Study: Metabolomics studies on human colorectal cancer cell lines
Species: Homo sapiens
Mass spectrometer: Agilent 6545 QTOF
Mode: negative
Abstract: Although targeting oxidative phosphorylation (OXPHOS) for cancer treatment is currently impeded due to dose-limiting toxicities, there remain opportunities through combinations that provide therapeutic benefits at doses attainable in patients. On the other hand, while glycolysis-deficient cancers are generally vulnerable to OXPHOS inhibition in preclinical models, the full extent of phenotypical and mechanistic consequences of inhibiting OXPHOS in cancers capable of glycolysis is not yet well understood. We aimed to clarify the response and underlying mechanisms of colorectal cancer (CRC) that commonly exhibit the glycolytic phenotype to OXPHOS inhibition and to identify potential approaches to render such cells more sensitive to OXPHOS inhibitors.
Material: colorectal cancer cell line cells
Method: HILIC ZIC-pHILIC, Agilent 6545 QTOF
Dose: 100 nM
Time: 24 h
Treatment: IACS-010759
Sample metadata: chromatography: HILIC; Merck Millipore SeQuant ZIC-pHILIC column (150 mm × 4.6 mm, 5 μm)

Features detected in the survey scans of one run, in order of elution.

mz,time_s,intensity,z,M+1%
603.988,913,3.0e3,-,-
314.929,913,2.5e3,-,-
560.899,914,1.0e4,-,-
163.024,914,4.3e3,-,-
416.112,914,3.3e3,-,-
338.003,914,2.5e3,-,-
214.072,915,4.6e3,-,-
353.100,915,3.0e3,-,-
336.919,915,2.5e3,-,-
137.987,915,8.8e3,-,-
164.038,915,6.8e3,-,-
188.939,915,5.5e3,-,-
100.934,915,3.1e3,-,-
269.013,915,2.4e3,-,-
120.053,916,5.3e3,-,-
326.032,916,3.5e3,-,-
310.922,916,3.2e3,-,-
79.958,916,2.7e3,-,-
161.057,916,2.3e3,-,-
344.999,917,2.6e3,-,-
214.090,917,2.4e3,-,-
155.962,917,3.3e3,-,-
136.951,918,7.9e3,-,-
406.901,918,2.6e3,-,-
391.907,918,2.2e3,-,-
526.040,919,3.7e3,-,-
325.204,919,3.1e3,-,-
292.891,919,9.4e3,1,28
353.079,919,6.8e3,-,-
292.911,919,5.1e3,-,-
339.200,919,3.9e3,-,-
122.983,919,3.4e3,-,-
204.913,919,3.3e3,-,-
188.956,919,2.7e3,-,-
313.952,920,6.0e3,-,-
526.068,920,2.5e3,-,-
127.948,920,2.3e3,-,-
293.176,921,3.7e3,-,-
239.157,921,3.1e3,-,-
297.153,921,2.6e3,-,-
373.089,921,2.5e3,-,-
280.103,921,2.2e3,-,-
394.998,921,3.7e3,-,-
311.188,921,3.3e3,-,-
189.038,921,3.2e3,-,-
326.052,921,2.2e3,-,-
122.968,922,6.1e3,-,-
156.948,922,3.8e3,-,-
294.901,922,2.9e3,-,-
233.039,923,2.7e3,-,-
242.052,923,2.6e3,-,-
245.917,923,2.3e3,-,-
235.007,924,4.2e3,-,-
115.934,924,2.6e3,-,-
336.920,924,2.3e3,-,-
290.087,925,5.2e3,-,-
174.971,925,4.8e3,-,-
191.063,925,4.1e3,-,-
89.036,927,5.6e3,-,-
435.107,927,4.8e3,-,-
290.109,927,2.3e3,-,-
87.009,928,2.6e3,-,-
494.994,928,2.4e3,-,-
89.024,929,8.7e3,-,-
310.922,929,2.7e3,-,-
477.726,930,2.1e3,-,-
373.082,931,3.1e3,-,-
172.846,931,6.6e3,-,-
444.994,931,2.3e3,-,-
143.035,931,2.2e3,-,-
664.115,932,4.3e3,1,35
326.058,932,2.7e3,-,-
179.072,933,6.1e3,-,-
418.098,933,3.9e3,-,-
289.909,933,3.9e3,-,-
113.024,934,3.0e3,-,-
179.034,934,5.5e3,-,-
287.930,934,4.5e3,-,-
288.927,935,1.1e4,1,19
364.888,935,5.3e3,-,-
364.910,935,2.8e3,-,-
268.920,935,2.3e3,-,-
382.571,936,5.0e3,-,-
234.939,936,3.1e3,-,-
361.028,936,2.6e3,-,-
287.910,936,8.2e3,-,-
283.029,936,5.9e3,-,-
270.898,936,2.3e3,-,-
768.106,936,2.2e3,-,-
159.066,936,2.1e3,-,-
382.549,937,1.0e4,-,-
308.118,937,8.0e3,-,-
283.049,937,3.3e3,-,-
281.002,937,2.8e3,-,-
176.826,937,2.3e3,-,-
361.006,938,5.7e3,-,-
276.930,938,2.4e3,-,-
312.907,938,6.7e3,-,-
187.061,938,3.1e3,-,-
218.033,938,2.9e3,-,-
168.851,939,5.6e3,-,-
120.053,939,5.5e3,-,-
788.085,939,3.9e3,-,-
314.904,939,3.1e3,-,-
336.919,939,2.6e3,-,-
290.907,939,2.3e3,-,-
338.970,939,2.1e3,-,-
218.051,939,2.1e3,-,-
170.848,940,7.6e3,-,-
268.900,940,4.5e3,-,-
197.824,940,3.6e3,-,-
258.981,940,3.2e3,-,-
383.050,940,2.7e3,-,-
484.065,940,2.1e3,-,-
197.807,940,6.6e3,-,-
154.037,940,5.0e3,-,-
330.918,940,4.7e3,1,31
118.900,940,4.0e3,-,-
211.949,940,3.3e3,-,-
125.900,940,2.4e3,-,-
92.928,941,1.0e4,-,-
174.828,941,7.3e3,-,-
136.863,941,3.5e3,-,-
436.109,941,2.9e3,-,-
219.845,941,2.6e3,-,-
255.840,941,2.2e3,-,-
282.035,941,2.1e3,-,-
434.098,942,5.7e3,-,-
94.938,942,4.7e3,-,-
391.092,942,2.8e3,-,-
167.836,942,2.2e3,-,-
94.925,942,9.2e3,-,-
958.968,942,8.4e3,-,-
352.096,942,8.2e3,-,-
418.076,942,7.5e3,-,-
257.819,942,4.8e3,-,-
159.045,942,4.5e3,-,-
255.822,942,4.2e3,-,-
174.844,942,3.7e3,-,-
162.839,942,3.1e3,-,-
329.116,942,2.5e3,-,-
483.733,942,2.3e3,-,-
132.867,943,7.0e3,-,-
195.811,943,6.2e3,-,-
258.940,943,5.3e3,-,-
212.930,943,4.5e3,-,-
257.937,943,4.5e3,-,-
342.046,943,3.3e3,-,-
134.880,943,3.3e3,-,-
260.978,943,2.9e3,-,-
208.026,943,2.3e3,-,-
424.031,944,5.0e3,-,-
199.805,944,3.9e3,-,-
312.928,944,3.5e3,-,-
290.909,944,3.3e3,-,-
257.837,944,2.7e3,-,-
169.834,944,2.6e3,-,-
134.893,944,2.5e3,-,-
252.033,944,8.5e3,-,-
115.040,944,5.1e3,-,-
404.013,944,4.4e3,-,-
194.905,944,3.4e3,-,-
195.827,944,2.9e3,-,-
332.857,944,2.6e3,-,-
115.053,944,2.6e3,-,-
404.036,944,2.6e3,-,-
212.946,944,2.3e3,-,-
406.016,944,2.2e3,-,-
353.100,944,2.1e3,-,-
78.930,945,9.0e3,-,-
159.030,945,8.7e3,-,-
170.997,945,8.4e3,-,-
92.940,945,5.2e3,-,-
132.882,945,3.4e3,-,-
160.842,945,2.9e3,-,-
383.054,945,2.6e3,-,-
348.059,945,2.4e3,-,-
344.062,945,2.4e3,-,-
150.889,945,2.2e3,-,-
247.449,945,2.2e3,-,-
330.860,945,2.1e3,-,-
134.865,946,8.0e3,-,-
336.898,946,5.1e3,-,-
252.883,946,4.2e3,-,-
344.040,946,4.0e3,-,-
288.995,946,3.6e3,-,-
134.047,946,3.2e3,-,-
254.901,946,2.4e3,-,-
118.914,946,2.3e3,-,-
211.931,946,6.0e3,-,-
288.974,946,5.9e3,-,-
259.929,946,2.7e3,-,-
252.998,946,2.5e3,-,-
450.027,946,2.4e3,-,-
190.031,947,6.2e3,-,-
436.086,947,5.6e3,-,-
424.055,948,3.0e3,-,-
104.012,948,2.6e3,-,-
330.938,948,2.5e3,-,-
526.066,948,2.3e3,-,-
426.078,948,2.2e3,-,-
390.018,948,2.6e3,-,-
478.060,948,2.1e3,-,-
435.104,949,1.0e4,-,-
502.008,949,2.2e3,-,-
368.042,950,7.1e3,-,-
326.034,950,4.3e3,-,-
254.881,950,3.9e3,-,-
154.052,950,2.6e3,-,-
416.111,950,2.3e3,-,-
348.889,951,7.5e3,-,-
209.951,951,6.5e3,-,-
342.024,951,5.2e3,1,22
269.015,951,4.0e3,-,-
213.087,951,2.9e3,-,-
168.043,952,6.4e3,-,-
363.021,952,4.1e3,-,-
306.095,952,2.7e3,-,-
123.902,952,2.7e3,-,-
270.898,952,2.5e3,-,-
267.035,952,2.1e3,-,-
285.044,952,5.1e3,-,-
336.918,952,2.6e3,-,-
171.832,952,2.5e3,-,-
285.064,952,2.3e3,-,-
268.009,952,2.3e3,-,-
291.085,953,9.8e3,-,-
290.068,954,5.4e3,-,-
290.087,954,2.7e3,-,-
273.055,954,2.2e3,-,-
201.040,954,2.1e3,-,-
369.063,954,6.4e3,-,-
267.018,954,3.5e3,-,-
168.059,954,3.5e3,-,-
394.997,955,4.0e3,-,-
222.082,955,3.5e3,-,-
346.892,956,1.0e4,-,-
222.065,956,7.1e3,-,-
287.930,956,4.1e3,-,-
224.066,956,3.3e3,-,-
576.027,956,2.4e3,-,-
268.921,956,2.2e3,-,-
219.067,957,5.8e3,-,-
195.067,957,5.6e3,-,-
698.077,957,3.4e3,1,32
720.056,957,3.4e3,-,-
267.037,957,2.2e3,-,-
383.175,957,6.0e3,-,-
331.001,957,2.4e3,-,-
350.866,958,3.8e3,-,-
231.004,958,2.7e3,-,-
361.089,959,3.7e3,-,-
377.156,959,3.2e3,-,-
212.947,959,2.3e3,-,-
171.002,960,5.5e3,-,-
212.932,960,3.3e3,-,-
383.197,960,3.1e3,-,-
170.046,962,5.8e3,-,-
310.922,962,3.1e3,-,-
220.047,963,2.7e3,-,-
364.910,963,2.4e3,-,-
562.034,963,6.6e3,1,26
290.910,963,2.1e3,-,-
724.073,964,5.9e3,-,-
282.064,964,4.5e3,-,-
220.028,964,3.8e3,-,-
366.886,964,2.8e3,-,-
603.985,964,2.3e3,-,-
684.081,965,8.6e3,-,-
170.062,965,3.8e3,-,-
746.055,965,3.3e3,-,-
181.088,965,5.0e3,-,-
307.112,965,2.9e3,-,-
172.848,965,2.3e3,-,-
139.015,966,3.2e3,-,-
282.085,966,2.5e3,-,-
542.056,966,2.2e3,-,-
685.083,967,3.1e3,-,-
181.071,968,9.4e3,-,-
154.053,968,2.6e3,-,-
287.930,968,2.6e3,-,-
186.088,968,2.2e3,-,-
233.942,969,4.7e3,-,-
477.727,969,2.6e3,-,-
234.924,969,6.4e3,-,-
157.051,969,3.1e3,-,-
181.045,969,2.2e3,-,-
234.922,970,6.8e3,-,-
228.931,970,3.7e3,-,-
234.941,970,3.2e3,-,-
274.880,970,2.7e3,-,-
197.022,970,2.7e3,-,-
115.921,971,4.0e3,-,-
326.035,971,3.6e3,-,-
603.987,971,2.6e3,-,-
1047.903,971,2.4e3,-,-
188.955,971,2.2e3,-,-
235.972,971,2.1e3,-,-
233.924,971,9.2e3,-,-
292.911,971,7.4e3,1,26
122.967,971,5.2e3,-,-
235.953,971,4.4e3,-,-
214.914,971,4.3e3,-,-
137.936,971,2.7e3,-,-
138.940,971,2.3e3,-,-
60.994,971,2.2e3,-,-
188.939,972,5.5e3,-,-
136.951,973,1.0e4,-,-
181.028,973,4.1e3,-,-
310.902,973,8.6e3,-,-
196.903,973,3.4e3,-,-
173.973,974,9.3e3,-,-
313.951,974,5.6e3,-,-
318.116,974,5.3e3,-,-
314.929,974,3.1e3,-,-
132.923,974,3.1e3,-,-
526.040,974,2.5e3,-,-
370.868,974,2.2e3,-,-
139.015,974,2.1e3,-,-
155.947,975,8.2e3,-,-
95.992,975,6.1e3,-,-
293.890,975,3.6e3,-,-
294.899,975,2.9e3,-,-
344.999,975,2.8e3,-,-
391.906,975,2.7e3,-,-
192.988,975,2.7e3,-,-
256.094,975,2.6e3,-,-
204.913,975,2.3e3,-,-
190.997,975,2.2e3,-,-
156.946,975,6.6e3,-,-
353.101,975,2.9e3,-,-
294.981,975,2.3e3,-,-
315.929,975,2.1e3,-,-
157.036,976,5.0e3,-,-
155.962,976,4.4e3,-,-
156.959,976,3.5e3,-,-
281.002,976,3.3e3,-,-
115.934,976,2.5e3,-,-
318.095,977,1.1e4,1,15
257.924,977,2.5e3,-,-
418.098,978,3.5e3,-,-
351.982,978,3.0e3,-,-
235.007,978,2.9e3,-,-
561.876,978,2.7e3,-,-
238.978,979,3.9e3,-,-
140.033,979,2.9e3,-,-
372.097,979,2.4e3,-,-
369.993,980,5.4e3,1,26
234.925,980,4.8e3,-,-
239.021,980,2.7e3,-,-
173.061,980,6.4e3,-,-
339.924,980,5.5e3,-,-
147.029,980,4.9e3,-,-
116.929,980,2.8e3,-,-
370.015,980,2.6e3,-,-
89.037,981,7.8e3,-,-
113.037,981,5.2e3,-,-
196.028,981,3.3e3,-,-
298.989,981,2.8e3,-,-
245.917,981,2.1e3,-,-
259.090,982,8.1e3,-,-
131.046,982,4.8e3,-,-
259.110,982,4.4e3,-,-
239.157,982,3.1e3,-,-
320.028,982,2.1e3,-,-
179.072,982,8.1e3,1,17
311.188,982,3.1e3,-,-
111.001,982,3.0e3,-,-
100.934,982,2.7e3,-,-
282.062,982,2.2e3,-,-
242.051,983,1.0e4,-,-
120.054,983,6.8e3,-,-
77.040,983,4.2e3,-,-
326.033,983,3.5e3,-,-
131.060,983,2.7e3,-,-
231.117,983,2.7e3,-,-
372.043,983,2.6e3,-,-
130.051,983,2.5e3,-,-
430.155,983,2.4e3,-,-
167.043,983,2.3e3,-,-
478.062,983,2.2e3,-,-
458.177,984,7.5e3,-,-
372.020,984,4.3e3,-,-
458.201,984,3.9e3,-,-
374.093,984,3.3e3,-,-
233.038,984,3.3e3,-,-
469.094,984,2.3e3,-,-
259.056,985,4.4e3,-,-
491.079,985,2.6e3,-,-
472.156,985,2.4e3,-,-
359.119,985,2.4e3,-,-
77.051,985,2.2e3,-,-
231.097,986,6.9e3,-,-
417.186,986,5.2e3,1,28
701.085,986,4.5e3,-,-
60.010,986,4.0e3,-,-
129.055,986,3.1e3,-,-
339.199,986,2.8e3,-,-
366.012,986,2.8e3,-,-
60.019,986,2.6e3,-,-
